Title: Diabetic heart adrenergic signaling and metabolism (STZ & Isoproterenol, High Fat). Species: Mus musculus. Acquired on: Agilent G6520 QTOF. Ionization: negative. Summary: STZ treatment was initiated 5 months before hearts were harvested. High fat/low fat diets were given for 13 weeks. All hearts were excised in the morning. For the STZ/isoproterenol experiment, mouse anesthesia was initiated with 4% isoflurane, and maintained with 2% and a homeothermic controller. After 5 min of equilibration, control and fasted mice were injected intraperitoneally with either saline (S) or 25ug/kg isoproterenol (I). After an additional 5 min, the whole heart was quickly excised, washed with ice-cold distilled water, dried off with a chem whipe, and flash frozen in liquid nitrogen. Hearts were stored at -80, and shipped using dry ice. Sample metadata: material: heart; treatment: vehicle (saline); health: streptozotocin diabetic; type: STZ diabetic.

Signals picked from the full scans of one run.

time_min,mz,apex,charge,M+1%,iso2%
9.59,284.945,9.8e2,-,-,-
9.59,503.015,9.3e2,-,-,-
9.60,421.206,1.5e3,-,-,-
9.60,282.948,1.5e3,-,-,-
9.60,520.980,1.3e3,-,-,-
9.60,469.925,1.0e3,-,-,-
9.60,315.029,9.5e2,-,-,-
9.60,306.983,9.4e2,-,-,-
9.60,517.938,9.0e2,-,-,-
9.62,330.953,4.7e3,-,-,-
9.62,312.987,3.9e3,-,-,-
9.62,332.950,1.5e3,-,-,-
9.62,322.939,1.2e3,-,-,-
9.62,591.233,8.6e2,-,-,-
9.64,370.942,2.4e3,-,-,-
9.64,378.956,2.4e3,-,-,-
9.64,436.913,2.0e3,-,-,-
9.64,138.047,1.2e3,-,-,-
9.64,372.945,1.0e3,-,-,-
9.64,154.937,9.8e2,-,-,-
9.64,446.862,8.9e2,-,-,-
9.64,431.938,8.9e2,-,-,-
9.64,484.914,8.3e2,-,-,-
9.65,204.054,9.2e2,-,-,-
9.67,544.246,1.3e3,-,-,-
9.67,390.905,1.1e3,-,-,-
9.67,476.908,1.1e3,-,-,-
9.67,145.981,9.0e2,-,-,-
9.67,525.948,8.6e2,-,-,-
9.69,388.909,1.8e3,-,-,-
9.69,327.218,1.6e3,-,-,-
9.69,156.947,1.3e3,-,-,-
9.69,546.261,1.3e3,-,-,-
9.69,937.971,1.1e3,-,-,-
9.69,525.283,1.0e3,-,-,-
9.69,383.102,1.0e3,-,-,-
9.69,451.832,8.7e2,-,-,-
9.69,271.083,8.1e2,-,-,-
9.70,335.921,2.1e3,-,-,-
9.70,428.899,1.2e3,-,-,-
9.70,251.941,8.1e2,-,-,-
9.72,116.961,3.7e3,-,-,-
9.72,269.951,2.3e3,-,-,-
9.72,198.953,1.7e3,-,-,-
9.72,270.931,1.4e3,-,-,-
9.72,375.912,1.4e3,-,-,-
9.72,864.546,1.4e3,1,63,-
9.72,229.960,1.3e3,-,-,-
9.72,418.950,1.3e3,-,-,-
9.72,138.935,1.0e3,-,-,-
9.72,441.881,9.4e2,-,-,-
9.72,351.993,9.3e2,-,-,-
9.74,524.279,3.2e3,-,-,-
9.74,541.116,1.5e3,-,-,-
9.74,248.958,1.0e3,-,-,-
9.74,204.902,9.9e2,-,-,-
9.74,433.870,9.6e2,-,-,-
9.74,286.958,9.2e2,-,-,-
9.74,285.085,8.4e2,-,-,-
9.75,405.135,2.4e3,-,-,-
9.75,327.908,2.3e3,-,-,-
9.75,262.911,9.3e2,-,-,-
9.75,769.454,8.8e2,-,-,-
9.77,286.877,2.9e3,-,-,-
9.77,334.881,1.8e3,-,-,-
9.77,345.874,1.7e3,-,-,-
9.77,200.877,1.2e3,-,-,-
9.77,465.105,1.0e3,-,-,-
9.77,458.810,9.6e2,-,-,-
9.77,440.849,8.2e2,-,-,-
9.79,287.917,3.1e3,-,-,-
9.79,162.951,2.4e3,-,-,-
9.79,246.968,2.1e3,-,-,-
9.79,494.871,1.1e3,-,-,-
9.79,98.946,8.9e2,-,-,-
9.80,294.890,3.6e3,-,-,-
9.80,164.969,1.7e3,-,-,-
9.80,222.922,1.5e3,-,-,-
9.80,806.470,9.6e2,-,-,-
9.80,354.845,9.6e2,-,-,-
9.80,233.035,9.4e2,-,-,-
9.80,542.873,8.7e2,-,-,-
9.80,435.873,8.5e2,-,-,-
9.82,248.883,1.9e3,-,-,-
9.82,400.851,1.7e3,-,-,-
9.82,289.916,1.7e3,-,-,-
9.82,329.913,1.6e3,-,-,-
9.82,392.840,1.5e3,-,-,-
9.82,410.805,1.5e3,-,-,-
9.82,347.874,1.4e3,-,-,-
9.82,385.865,1.3e3,-,-,-
9.82,288.875,1.3e3,-,-,-
9.82,74.020,9.7e2,-,-,-
9.82,637.183,8.7e2,-,-,-
9.82,723.491,8.5e2,-,-,-
9.84,180.917,3.7e3,-,-,-
9.84,176.973,2.5e3,-,-,-
9.84,180.997,2.1e3,-,-,-
9.84,393.879,2.0e3,-,-,-
9.84,231.970,1.1e3,-,-,-
